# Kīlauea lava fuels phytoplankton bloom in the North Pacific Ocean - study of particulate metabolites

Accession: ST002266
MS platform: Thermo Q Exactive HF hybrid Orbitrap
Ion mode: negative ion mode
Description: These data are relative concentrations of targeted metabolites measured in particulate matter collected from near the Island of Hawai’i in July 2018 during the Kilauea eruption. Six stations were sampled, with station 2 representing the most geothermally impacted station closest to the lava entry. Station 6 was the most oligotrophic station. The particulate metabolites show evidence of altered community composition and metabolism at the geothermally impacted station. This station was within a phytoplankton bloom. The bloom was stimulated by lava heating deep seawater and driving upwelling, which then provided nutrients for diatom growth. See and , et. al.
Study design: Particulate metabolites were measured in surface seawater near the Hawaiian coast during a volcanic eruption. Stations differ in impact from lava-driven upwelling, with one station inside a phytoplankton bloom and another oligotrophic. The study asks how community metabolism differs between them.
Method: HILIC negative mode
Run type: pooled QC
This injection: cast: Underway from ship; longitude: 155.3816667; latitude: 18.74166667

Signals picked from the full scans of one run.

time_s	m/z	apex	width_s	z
1113	152.0345	6.5e4	8	-
1115	60.9665	1.8e5	7	-
1115	60.9794	1.5e5	32	-
1117	61.1145	3.4e5	4	-
1117	61.0170	1.7e5	9	-
1117	172.9573	6.4e4	8	-
1117	270.0661	6.2e4	7	-
1118	171.1384	1.0e5	21	-
1119	228.9270	6.5e4	7	-
1120	156.9424	6.8e4	9	-
1122	68.0129	2.1e5	11	-
1122	81.0446	1.1e5	5	-
1122	136.0508	1.1e5	9	-
1122	263.9121	9.8e4	16	-
1122	129.0911	9.1e4	10	-
1123	86.0236	7.2e4	8	-
1123	320.8858	6.6e4	6	-
1124	283.6296	7.6e4	24	-
1124	560.8754	6.9e4	8	-
1124	61.0024	3.1e5	5	-
1124	145.0510	2.2e5	6	-
1124	148.0508	1.6e5	16	-
1124	171.0669	1.2e5	6	-
1124	163.0617	1.2e5	10	-
1124	157.0511	1.1e5	14	-
1124	98.0236	8.3e4	22	-
1125	190.9183	7.9e4	62	-
1126	214.0799	2.5e5	31	-
1126	121.0509	1.2e5	10	-
1126	237.1245	9.2e4	20	-
1126	95.0239	4.9e4	11	-
1128	60.9762	8.3e4	7	-
1128	136.9392	4.9e4	13	-
1129	60.9738	1.2e5	23	-
1129	258.9110	8.2e4	9	-
1129	228.0699	7.8e4	17	-
1130	212.8724	7.3e4	7	-
1131	118.9411	2.1e5	15	-
1131	60.9567	2.0e5	25	-
1131	87.0076	7.3e4	10	-
1132	218.9695	5.1e4	5	-
1133	158.9246	1.8e5	10	-
1133	78.9579	1.2e5	13	-
1133	138.9312	9.0e4	8	-
1133	212.8344	5.7e4	10	-
1134	256.2365	5.8e4	6	-
1135	214.8324	8.1e4	13	-
1137	133.9841	3.6e5	33	-
1137	171.0669	9.0e4	7	-
1138	91.0290	2.1e5	3	-
1138	96.9763	9.7e4	19	-
1139	191.9752	2.1e5	77	-
1140	227.7349	1.4e5	29	-
1140	61.0103	9.9e4	8	-
1140	129.0910	9.2e4	14	-
1140	152.0345	7.6e4	34	-
1141	61.0270	2.1e5	70	-
1141	92.9587	7.8e4	14	-
1142	171.1383	1.1e5	43	-
1143	98.0236	1.1e5	8	-
1144	61.0047	1.6e5	27	-
1145	60.9665	9.4e4	31	-
1145	118.0401	8.8e4	9	-
1147	145.0511	3.5e5	11	-
1147	68.0129	3.5e5	6	-
1147	132.0557	2.9e5	9	-
1147	122.0350	2.8e5	6	-
1147	120.0557	2.1e5	10	-
1147	148.0508	1.9e5	7	-
1147	130.0401	1.2e5	11	-
1147	81.0446	1.1e5	13	-
1147	261.9133	9.1e4	8	-
1147	560.8765	9.0e4	33	-
1147	123.0554	9.0e4	7	-
1147	172.9762	7.4e4	9	-
1148	60.9673	9.8e4	8	-
1149	125.8991	2.9e5	93	-
1149	214.0805	2.6e5	19	-
1149	87.0076	9.9e4	19	-
1149	134.9597	9.1e4	4	-
1149	228.0700	9.0e4	21	-
1150	60.9738	1.3e5	16	-
1150	60.9763	1.1e5	10	-
1150	61.0094	8.6e4	7	-
1153	125.8994	2.4e5	7	-
1153	61.0031	2.0e5	4	-
1154	109.9409	1.0e5	107	-
1155	60.9474	1.9e5	15	-
1155	61.0359	1.9e5	15	-
1155	92.0243	1.7e5	8	-
1155	82.0287	1.6e5	9	-
1155	171.0669	1.2e5	6	-
1155	111.0189	8.8e4	7	-
1155	96.9764	8.2e4	23	-
1156	208.9496	1.3e5	183	-
1157	328.9061	6.4e4	14	-
1158	150.9586	1.4e5	35	-
1160	135.9816	7.3e4	14	-
1160	370.8597	6.0e4	8	-
1162	60.9568	1.9e5	40	-
1162	214.8325	1.2e5	26	-
1163	172.9573	6.1e4	7	-
1164	134.9809	3.5e5	152	-
1164	164.9387	1.2e5	104	-
1164	61.0096	1.1e5	25	-
1164	130.9827	1.0e5	43	-
1165	68.0129	1.8e5	9	-
1165	148.0508	1.5e5	9	-
1165	227.7306	1.3e5	23	-
1165	92.0243	1.1e5	8	-
1165	163.0618	1.0e5	10	-
1166	134.0350	1.0e5	9	-
1166	175.0619	9.2e4	10	-
1167	61.0274	1.3e5	7	-
1167	129.0911	9.7e4	43	-
1169	87.0076	7.8e4	9	-
1169	134.9597	6.5e4	26	-
1170	214.0785	1.9e5	7	-
1170	212.8343	6.9e4	17	-
1170	88.0029	6.3e4	7	-
1171	137.9396	3.5e5	72	-
1171	214.0806	2.4e5	25	-
1171	118.0401	1.2e5	9	-
1171	560.8766	1.0e5	17	-
1171	150.0664	6.4e4	8	-
1172	145.0511	2.3e5	9	-
1172	60.9475	2.0e5	21	-
1172	121.0509	1.6e5	9	-
1172	60.9664	1.2e5	15	-
1172	60.9744	1.2e5	9	-
1172	178.9147	9.0e4	4	-
1172	133.0510	6.6e4	7	-
1174	61.0359	1.8e5	8	-
1174	103.9884	1.2e5	26	-
1175	61.0040	9.2e4	16	-
1176	318.8585	9.0e4	12	-
1176	311.8979	7.2e4	8	-
1176	129.0547	7.2e4	9	-
1176	87.0076	6.3e4	6	-
1176	84.0079	5.5e4	7	-
1178	134.0350	1.9e5	4	-
1178	120.0557	1.5e5	12	-
1178	95.0239	1.2e5	20	-
1179	132.0557	2.9e5	10	-
1179	118.0401	1.7e5	10	-
1179	130.0401	1.7e5	5	-
1179	121.0509	1.5e5	6	-
1179	105.0447	1.3e5	10	-
1179	152.0346	1.2e5	15	-
1179	172.9762	6.9e4	9	-
1181	143.9147	7.4e4	7	-
1183	237.1247	1.0e5	79	-
1183	328.9058	8.8e4	5	-
1184	68.0129	3.3e5	6	-
1184	156.9424	5.9e4	8	-
1185	214.0804	2.5e5	33	-
1185	222.9298	1.6e5	45	-
1185	165.0187	7.0e4	18	-
1185	171.1384	6.6e4	15	-
1186	94.9631	1.5e5	120	-
1186	61.0359	1.3e5	9	-
1187	212.8722	6.8e4	13	-
1187	186.9329	5.6e4	5	-
1188	60.9568	2.3e5	34	-
1189	61.0273	1.8e5	6	-
1189	98.9658	6.4e4	9	-
1189	312.8969	5.0e4	6	-
1189	61.1145	3.1e5	12	-
1191	61.0040	1.1e5	10	-
1191	95.0239	5.1e4	7	-
1192	199.1698	7.9e4	16	-
1193	145.0511	1.5e5	6	-
1193	163.0617	7.0e4	11	-
1194	250.9230	1.2e5	4	-
1194	61.0094	1.0e5	20	-
1194	86.0236	7.3e4	6	-
1195	184.9374	1.5e5	42	-
1195	60.9739	1.0e5	19	-
1196	227.7302	1.4e5	6	-
1196	61.0091	1.1e5	16	-
1196	228.9272	9.9e4	13	-
1196	310.8982	8.2e4	7	-
1197	105.0447	1.1e5	6	-
1197	152.0345	6.3e4	6	-
1199	112.9844	6.2e4	9	-
1201	228.0700	9.6e4	23	-
1201	166.9516	5.1e4	7	-
1202	60.9474	1.9e5	59	-
1203	96.9763	7.1e4	15	-
1203	98.0236	1.3e5	20	-
1203	129.0911	8.6e4	13	-
1203	172.9763	7.4e4	9	-
1204	61.0359	1.6e5	19	-
1205	199.1699	7.4e4	7	-
1205	258.9110	6.4e4	6	-
1205	134.9596	6.4e4	11	-
1206	89.0232	8.2e4	20	-
1206	212.8343	8.2e4	7	-
1206	174.9405	7.0e4	14	-
1207	346.8722	2.8e5	42	-
1207	60.9669	9.4e4	8	-
1208	130.9826	8.1e4	13	-
1208	165.0188	6.1e4	4	-
1209	164.9387	1.1e5	26	-
1209	312.8970	8.5e4	8	-
1209	263.9120	8.2e4	7	-
1210	227.7323	1.3e5	20	-
1210	60.9748	1.0e5	14	-
1210	249.9706	1.0e5	25	-
1211	328.9057	5.5e4	7	-
1214	60.9572	1.6e5	9	-
1214	96.9764	9.4e4	9	-
1215	560.8765	1.2e5	34	-
1215	214.8324	9.5e4	44	-
1215	224.8775	7.1e4	8	-
1216	118.0401	1.8e5	11	-
1216	157.0511	1.2e5	10	-
1216	348.8700	2.3e5	165	-
1216	65.0133	1.6e5	9	-
1216	82.0287	1.5e5	9	-
1216	148.0508	1.1e5	12	-
1216	136.0508	1.1e5	7	-
1216	60.9734	8.8e4	9	-
1217	61.0270	1.9e5	35	-
1217	190.9183	1.0e5	65	-
1217	105.0447	9.1e4	13	-
1217	271.9008	6.4e4	6	-
1218	131.0354	2.0e5	12	-
1218	121.0509	1.7e5	25	-
1218	120.0557	1.6e5	11	-
1218	92.0243	1.0e5	9	-
1218	99.9246	8.0e4	9	-
1219	81.0446	7.0e4	6	-
1220	157.0116	7.2e4	17	-
1220	87.0075	6.0e4	7	-
1221	214.0804	1.9e5	19	-
1221	212.8345	6.9e4	7	-
1223	129.0911	8.8e4	26	-
1225	61.0026	2.9e5	8	-
1225	164.9387	1.0e5	5	-
1226	116.9334	2.1e5	91	-
1226	227.7297	1.3e5	35	-
1226	60.9795	1.1e5	9	-
1229	60.9669	1.1e5	32	-
1229	224.8777	6.6e4	16	-
1230	148.1124	6.5e4	13	-
1231	250.9222	1.2e5	8	-
1231	228.9271	7.3e4	6	-
1231	172.9574	6.8e4	10	-
1232	214.0804	2.2e5	32	-
1232	61.0097	1.2e5	21	-
1232	99.9246	9.4e4	17	-
1233	114.9352	3.5e5	12	-
1233	96.9764	5.9e4	8	-
1234	132.0558	2.4e5	17	-
1235	68.0129	2.4e5	7	-
1235	121.0510	1.7e5	9	-
1235	105.0447	1.2e5	6	-
1235	98.0236	1.2e5	9	-
1235	133.0510	1.2e5	7	-
1235	157.0511	9.6e4	7	-
1235	271.9007	9.1e4	20	-
1235	249.9706	8.9e4	7	-
1237	212.8345	8.8e4	20	-
1238	145.0511	3.4e5	6	-
1238	65.0132	2.5e5	8	-
1238	131.0353	2.5e5	9	-
1238	148.0508	2.4e5	7	-
1238	122.0349	2.1e5	9	-
1238	118.0401	1.8e5	8	-
1238	150.0665	1.3e5	8	-
1238	82.0286	1.2e5	7	-
1238	81.0446	1.1e5	6	-
1238	95.0239	1.1e5	8	-
1238	110.0349	9.4e4	8	-
1239	61.0269	1.5e5	10	-
1241	105.9349	2.7e5	137	-
1241	171.1384	1.1e5	38	-
1241	261.9133	1.1e5	21	-
1241	283.6298	5.7e4	5	-
1242	114.9351	3.1e5	9	-
1242	60.9570	1.8e5	26	-
1242	237.1247	9.9e4	21	-
1242	174.9405	9.1e4	31	-
1243	104.9852	1.2e5	100	-
1243	190.9183	1.0e5	19	-
1245	61.1148	2.9e5	6	-
1245	264.9432	1.2e5	60	-
1245	355.8703	6.1e4	9	-
1246	61.0044	1.6e5	27	-
1246	159.0668	1.1e5	18	-
1246	305.8970	9.6e4	16	-
1246	175.0618	8.0e4	7	-
1246	327.8751	5.8e4	7	-
1247	117.0397	1.1e5	47	-
1247	60.9765	9.0e4	20	-
1248	107.9331	1.2e5	39	-
1249	82.0287	2.1e5	15	-
1249	81.0446	1.3e5	5	-
1249	123.0554	8.8e4	6	-
1249	87.0076	7.0e4	17	-
1250	207.9530	1.1e5	119	-
1250	89.0232	8.4e4	6	-
1250	250.9224	7.8e4	8	-
1250	218.9697	6.6e4	15	-
1251	61.0269	2.1e5	34	-
1251	160.9785	2.0e5	26	-
1251	249.9706	9.0e4	9	-
1251	63.9995	8.1e4	11	-
1251	311.8972	7.2e4	7	-
1252	208.9497	1.4e5	56	-
1253	283.6295	8.2e4	15	-
1253	356.8701	4.9e4	7	-
1254	163.0619	1.5e5	6	-
1254	121.0509	1.4e5	14	-
1254	152.0346	8.6e4	7	-
1254	166.9519	6.2e4	8	-
1255	172.9762	9.6e4	71	-
1256	61.0092	1.4e5	37	-
1256	61.0274	1.7e5	6	-
1258	60.9566	2.1e5	41	-
1258	228.0701	8.9e4	67	-
1259	362.8716	8.2e4	13	-
1260	61.0359	1.9e5	53	-
1260	61.0169	1.9e5	16	-
1261	155.9996	8.3e4	7	-
1262	148.0508	1.6e5	14	-
1262	74.0236	7.4e4	10	-
1263	145.0511	3.6e5	5	-
1263	132.0558	3.0e5	8	-
1263	91.0290	2.5e5	6	-
1263	122.0350	2.3e5	5	-
1263	131.0354	2.1e5	6	-
1263	105.0447	1.7e5	6	-
1263	136.0507	1.6e5	5	-
1263	134.0350	1.3e5	17	-
1263	263.9122	1.1e5	15	-
1263	95.0240	9.7e4	6	-
1263	118.0401	8.8e4	6	-
1264	133.0510	1.2e5	7	-
1264	171.0668	8.7e4	13	-
1265	114.9351	3.5e5	4	-
1266	194.9055	9.7e4	32	-
1267	60.9667	1.2e5	12	-
1267	89.0232	1.0e5	22	-
1267	129.0912	9.6e4	36	-
1267	218.9698	7.0e4	8	-
1267	215.9373	6.2e4	6	-
1267	203.9364	5.2e4	5	-
1268	249.9706	9.6e4	10	-
1269	149.9618	1.3e5	265	-
1269	60.9790	1.2e5	27	-
1269	60.9746	1.0e5	9	-
1269	328.9059	7.8e4	18	-
1271	312.8973	6.3e4	6	-
1272	125.8991	2.7e5	85	-
1272	206.1629	6.1e4	9	-
1272	129.0547	7.5e4	7	-
1273	131.0354	2.4e5	7	-
1273	118.9652	1.8e5	63	-
1273	118.0401	1.3e5	7	-
1273	175.0620	1.0e5	6	-
1274	68.0129	3.1e5	6	-
1274	91.0290	3.0e5	7	-
1274	148.0508	2.8e5	6	-
1274	136.0506	2.3e5	7	-
1274	163.0618	1.8e5	8	-
1274	130.0401	1.5e5	6	-
1274	121.0397	1.4e5	8	-
1274	61.0098	1.2e5	11	-
1274	157.0512	1.2e5	10	-
1274	137.0347	1.1e5	5	-
1275	60.9740	1.2e5	54	-
1275	174.9405	1.1e5	13	-
1275	190.9182	1.0e5	23	-
1276	184.9374	2.1e5	26	-
1276	82.0399	9.6e4	8	-
1276	193.9726	5.9e4	8	-
1277	123.0555	1.2e5	6	-
1278	61.0024	2.2e5	7	-
1278	60.9474	2.0e5	37	-
1279	156.9425	6.5e4	7	-
1280	61.0267	1.9e5	10	-
1281	326.8756	1.1e5	6	-
1282	327.8753	6.5e4	6	-
1283	227.7298	1.3e5	26	-
1283	186.9329	8.2e4	26	-
1284	176.9562	1.5e5	49	-
1284	237.1244	8.0e4	17	-
1285	249.9705	8.7e4	5	-
1285	134.9597	7.4e4	10	-
1286	214.0816	1.9e5	16	-
1287	61.0359	1.7e5	15	-
1287	60.9802	1.6e5	5	-
1287	130.9827	1.2e5	47	-
1287	61.0099	1.0e5	7	-
1288	139.9371	1.1e5	29	-
1289	61.0272	1.9e5	7	-
1289	227.7319	1.3e5	8	-
1289	127.8963	1.1e5	9	-
1292	190.0619	3.4e5	3	-
1292	172.0621	3.4e5	6	-
1292	121.0273	3.4e5	4	-
1292	135.0668	3.1e5	4	-
1292	186.0781	2.9e5	6	-
1292	164.0823	2.5e5	7	-
1292	119.0605	2.2e5	4	-
1292	184.0624	2.1e5	4	-
1292	142.0402	2.0e5	3	-
1292	244.0843	1.8e5	4	-
